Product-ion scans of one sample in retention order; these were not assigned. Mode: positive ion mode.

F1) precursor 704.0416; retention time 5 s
strong (>30%): 644.0105
medium (5-30%): 602.0281 645.0118
weak (<5%): 685.9738

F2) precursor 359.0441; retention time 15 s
strong (>30%): 199.9908 269.0490 301.0394 359.0447
medium (5-30%): 126.9745 132.0038 146.0194 189.0609 204.0252 226.0063 243.0341 255.0336 257.0494 270.0504

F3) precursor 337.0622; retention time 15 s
strong (>30%): 132.0036 146.0193 203.0773 204.0248 279.0570 337.0623
medium (5-30%): 138.0527 160.0351 175.0457 178.0093 217.0568 221.0518 233.0513 261.0478

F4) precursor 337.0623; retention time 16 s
strong (>30%): 132.0035 146.0190 204.0248 279.0565 337.0617
medium (5-30%): 138.0545 160.0347 175.0461 178.0087 203.0777 217.0545 221.0514 233.0513 261.0451

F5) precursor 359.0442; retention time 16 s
strong (>30%): 199.9897 255.0317 269.0501 301.0382 359.0432
medium (5-30%): 126.9746 132.0030 146.0207 160.0352 175.0461 204.0252 243.0319 257.0479 270.0536

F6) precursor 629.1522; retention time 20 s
strong (>30%): 337.0643
medium (5-30%): 293.0980 315.0784 331.0406 338.0665 375.0076
weak (<5%): 160.0609 204.0256 215.0160 258.9798 281.0159 290.0173 353.0256 393.0217

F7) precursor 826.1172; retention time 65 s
strong (>30%): 188.0717 622.0292
medium (5-30%): 205.0971 249.0625 623.0330
weak (<5%): 159.0924 540.0043 624.0322 644.0064

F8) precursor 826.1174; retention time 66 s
strong (>30%): 188.0712 622.0287
medium (5-30%): 205.0971 623.0310
weak (<5%): 132.0845 189.0768 206.1019 249.0664 624.0338

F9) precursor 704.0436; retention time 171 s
strong (>30%): 644.0098
medium (5-30%): 226.9521 602.0309 645.0068

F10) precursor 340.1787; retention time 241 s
strong (>30%): 163.0317

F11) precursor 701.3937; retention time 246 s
strong (>30%): 701.3933
medium (5-30%): 644.0074
weak (<5%): 645.0198

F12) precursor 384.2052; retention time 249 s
strong (>30%): 384.2037
medium (5-30%): 381.1985

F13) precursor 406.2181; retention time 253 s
strong (>30%): 406.2187
medium (5-30%): 133.0863 246.1866
weak (<5%): 403.2176 403.7090

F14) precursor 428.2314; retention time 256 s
strong (>30%): 428.2301
medium (5-30%): 425.2234 425.7257
weak (<5%): 89.0611 133.0847 177.1139 426.2190

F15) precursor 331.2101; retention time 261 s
strong (>30%): 331.2097
medium (5-30%): 227.1167 255.1137 329.1934
weak (<5%): 81.0703 186.9277 240.0912 247.0717 256.1172

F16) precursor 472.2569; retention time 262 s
strong (>30%): 472.2579
weak (<5%): 133.0851 469.2461

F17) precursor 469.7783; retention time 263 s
strong (>30%): 89.0593 467.2251

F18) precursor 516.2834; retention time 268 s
strong (>30%): 516.2833
weak (<5%): 513.7725

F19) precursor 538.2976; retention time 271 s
strong (>30%): 538.2964
weak (<5%): 89.0607 306.8707 536.2792

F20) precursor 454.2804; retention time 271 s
strong (>30%): 290.2122 454.2806
medium (5-30%): 291.2141 436.2682 437.2641
weak (<5%): 308.2237

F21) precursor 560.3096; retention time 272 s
strong (>30%): 560.3096
weak (<5%): 89.0604 133.0881 199.0232 387.2155 389.2258 558.3081

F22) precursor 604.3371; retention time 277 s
strong (>30%): 604.3354
weak (<5%): 299.1400 601.3299

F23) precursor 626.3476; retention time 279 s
strong (>30%): 623.0328
medium (5-30%): 541.0096 624.0304 626.3480
weak (<5%): 393.9672 394.9736 416.9810 476.9959 478.0017 478.9939 540.0107 542.0098 559.0171 622.0299

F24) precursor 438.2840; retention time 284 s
strong (>30%): 274.2181 438.2830
medium (5-30%): 275.2192 292.2274 418.2559
weak (<5%): 140.0706

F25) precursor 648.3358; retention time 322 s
strong (>30%): 472.3035 648.3322
medium (5-30%): 454.2943 473.3074
weak (<5%): 217.0365 474.3078 475.3209 475.3726 488.2732 514.3148

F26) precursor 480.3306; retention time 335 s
strong (>30%): 316.2628 480.3331
medium (5-30%): 80.9488 142.9364 317.2684
weak (<5%): 477.2419

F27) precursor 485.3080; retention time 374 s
strong (>30%): 485.3096
medium (5-30%): 483.2961

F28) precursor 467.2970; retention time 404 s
strong (>30%): 467.2990
medium (5-30%): 465.2852
weak (<5%): 369.1973

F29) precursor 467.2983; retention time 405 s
strong (>30%): 467.2974
medium (5-30%): 465.2823
weak (<5%): 464.2629

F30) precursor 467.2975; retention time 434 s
strong (>30%): 467.2983
medium (5-30%): 135.0026
weak (<5%): 151.1111

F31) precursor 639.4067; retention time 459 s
strong (>30%): 639.4122
medium (5-30%): 315.1919 339.2271 353.2675

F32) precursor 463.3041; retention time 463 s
strong (>30%): 165.0914 463.3044
medium (5-30%): 107.0863 166.0970 337.1593 343.2270 345.2375
weak (<5%): 95.0868 337.2093 385.1751 461.3304

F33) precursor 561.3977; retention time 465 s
strong (>30%): 561.3973
medium (5-30%): 282.2791 310.3060
weak (<5%): 559.3620

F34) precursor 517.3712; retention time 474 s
strong (>30%): 517.3700
medium (5-30%): 190.9223 315.1929 343.2235 368.3514

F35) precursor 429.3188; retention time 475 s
strong (>30%): 429.3187
medium (5-30%): 311.2940
weak (<5%): 337.2014 427.2110

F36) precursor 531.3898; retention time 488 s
strong (>30%): 531.3870
weak (<5%): 175.0356 529.3516

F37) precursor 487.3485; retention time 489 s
strong (>30%): 485.2612 485.3195

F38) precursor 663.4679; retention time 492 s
strong (>30%): 663.4665
weak (<5%): 311.2992

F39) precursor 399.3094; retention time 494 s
strong (>30%): 311.2953
medium (5-30%): 312.3013 343.2229 399.3095
weak (<5%): 313.3007 331.2248

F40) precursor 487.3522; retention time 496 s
strong (>30%): 319.1066 375.1716 376.1769
medium (5-30%): 263.0460 320.1061 431.2350 432.2313 451.3120 485.3271

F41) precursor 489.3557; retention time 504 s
strong (>30%): 263.0471 319.1092 375.1721 489.3558
medium (5-30%): 147.1193 320.1109 376.1743 377.1778 431.2402 487.3402
weak (<5%): 451.3016 452.3225

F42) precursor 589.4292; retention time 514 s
strong (>30%): 587.5490 589.4291
medium (5-30%): 343.2208
weak (<5%): 80.9492 128.9539 345.2396 519.2546

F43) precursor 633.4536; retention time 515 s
strong (>30%): 633.4534
medium (5-30%): 345.2410 519.2484 631.4431
weak (<5%): 343.2193

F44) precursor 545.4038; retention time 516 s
strong (>30%): 545.4031
weak (<5%): 343.2257 345.2363 511.3399

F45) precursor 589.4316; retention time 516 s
strong (>30%): 587.5483 589.4275
medium (5-30%): 80.9484 287.1995 519.2571
weak (<5%): 345.2361 520.2784 587.3810

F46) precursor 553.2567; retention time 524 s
strong (>30%): 550.6285 551.6341 553.2569
weak (<5%): 298.3515 299.3517 419.1826 550.5636

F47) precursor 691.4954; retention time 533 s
strong (>30%): 691.4967
weak (<5%): 513.2943

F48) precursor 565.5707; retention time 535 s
strong (>30%): 282.2807 299.3074 310.3118 311.3113 551.5273
medium (5-30%): 140.0691 237.1085 281.2957 283.2859 309.3288 317.2546 327.3353 562.4202 563.4210

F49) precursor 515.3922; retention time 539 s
strong (>30%): 515.3929
medium (5-30%): 184.8873 513.2962 513.3540
weak (<5%): 153.1293 175.1500 256.2721 283.2657 371.2195 372.2228 495.3498 512.5150 513.4997

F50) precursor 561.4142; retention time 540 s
strong (>30%): 559.1298
medium (5-30%): 282.2798 310.3105 339.2509 559.4214 561.4120
weak (<5%): 184.8907 281.1669 281.2950 309.3262

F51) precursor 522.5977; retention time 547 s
strong (>30%): 522.5988
medium (5-30%): 381.2931

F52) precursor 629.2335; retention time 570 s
strong (>30%): 331.1021 343.1021
medium (5-30%): 123.0423 332.1057 344.1094
weak (<5%): 229.1210 299.1166 313.0942 629.2310

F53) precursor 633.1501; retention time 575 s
strong (>30%): 633.1497
medium (5-30%): 357.0690
weak (<5%): 121.0631 167.0595 223.0602 225.0467 242.8453 285.0072 299.0623 300.0655 355.0717 356.0666 358.0665 361.0273

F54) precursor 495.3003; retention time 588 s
strong (>30%): 495.2977
medium (5-30%): 184.8900
weak (<5%): 242.8493 493.2219

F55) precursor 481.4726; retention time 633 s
strong (>30%): 226.2181 282.2812
medium (5-30%): 123.0419 198.1861 225.2336 227.2207 242.8474 243.2421 281.2988 283.2811 299.3049 310.3110
weak (<5%): 197.2016 237.1082

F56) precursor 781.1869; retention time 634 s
strong (>30%): 781.1889
medium (5-30%): 356.0719 357.0696
weak (<5%): 223.0621 266.9948 284.8170 285.0116 301.0620 355.0724 358.0717 359.0253 360.0250 371.1046 373.0938

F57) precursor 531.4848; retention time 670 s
strong (>30%): 531.4847
medium (5-30%): 529.4125
weak (<5%): 80.9479 181.0817 197.0821 237.1079 255.1195 307.1142 318.7959 529.3543

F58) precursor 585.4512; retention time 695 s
strong (>30%): 585.4476
medium (5-30%): 177.0881 209.0736 529.3763
weak (<5%): 101.0606 123.0414 132.9870 175.0320 181.0836 223.0940 271.1200 311.1451 329.1587 583.4853

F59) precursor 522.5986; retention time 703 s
strong (>30%): 522.5961
medium (5-30%): 132.9872 158.9648 221.0791
weak (<5%): 80.9489 82.9442 123.0432 137.0562 237.1096 249.1102 267.1222 297.1294 299.1228 519.3552

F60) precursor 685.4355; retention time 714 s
strong (>30%): 685.4355

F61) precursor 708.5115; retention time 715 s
strong (>30%): 495.2680 551.3305 552.3318 607.3892 608.3954 663.4531 664.4607
medium (5-30%): 161.0200 439.2052 440.2151 496.2682 553.3348 665.4622 705.5231

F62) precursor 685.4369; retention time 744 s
strong (>30%): 685.4352
medium (5-30%): 183.0614 216.9235 226.9514 237.1107 239.0927 255.1187 683.4304
weak (<5%): 158.9663 251.1210 305.1725 323.1441 337.1326 683.6453

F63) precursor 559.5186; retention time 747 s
strong (>30%): 559.5195
medium (5-30%): 90.9781 181.0854 557.4288 557.4933
weak (<5%): 123.0424 158.9640 197.0802 216.9236 269.1400 284.8148 295.1482 557.3000 557.3704

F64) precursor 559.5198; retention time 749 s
strong (>30%): 559.5170
medium (5-30%): 90.9771 123.0407 158.9640 295.1543
weak (<5%): 181.0865 184.8923 189.0504 195.0984 216.9229 223.0949 226.9536 557.3862 557.4441

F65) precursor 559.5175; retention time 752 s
strong (>30%): 559.5178
medium (5-30%): 90.9784 158.9644
weak (<5%): 123.0424 132.9925 140.0694 237.1091 251.0953 557.4423

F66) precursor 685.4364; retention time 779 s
strong (>30%): 685.4352
medium (5-30%): 132.9914 158.9625 216.9278 226.9494 243.9426 295.1447 683.4357
weak (<5%): 103.0150 195.0974 421.2279 471.2220 683.3352

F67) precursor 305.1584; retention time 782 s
strong (>30%): 305.1579
medium (5-30%): 80.9473 303.1396
weak (<5%): 91.0546 92.0584 167.9953 212.2389

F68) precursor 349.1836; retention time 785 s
strong (>30%): 349.1826
medium (5-30%): 347.1679

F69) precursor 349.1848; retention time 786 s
strong (>30%): 349.1840
medium (5-30%): 80.9479 90.9775 184.8890 347.1671
weak (<5%): 193.0833

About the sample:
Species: Homo sapiens
Mass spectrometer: maXis
Preparation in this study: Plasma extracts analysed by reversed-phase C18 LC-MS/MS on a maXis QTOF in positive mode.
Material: blood plasma
Method: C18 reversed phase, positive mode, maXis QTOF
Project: ONR - Human-Plasma - QTOF
Repository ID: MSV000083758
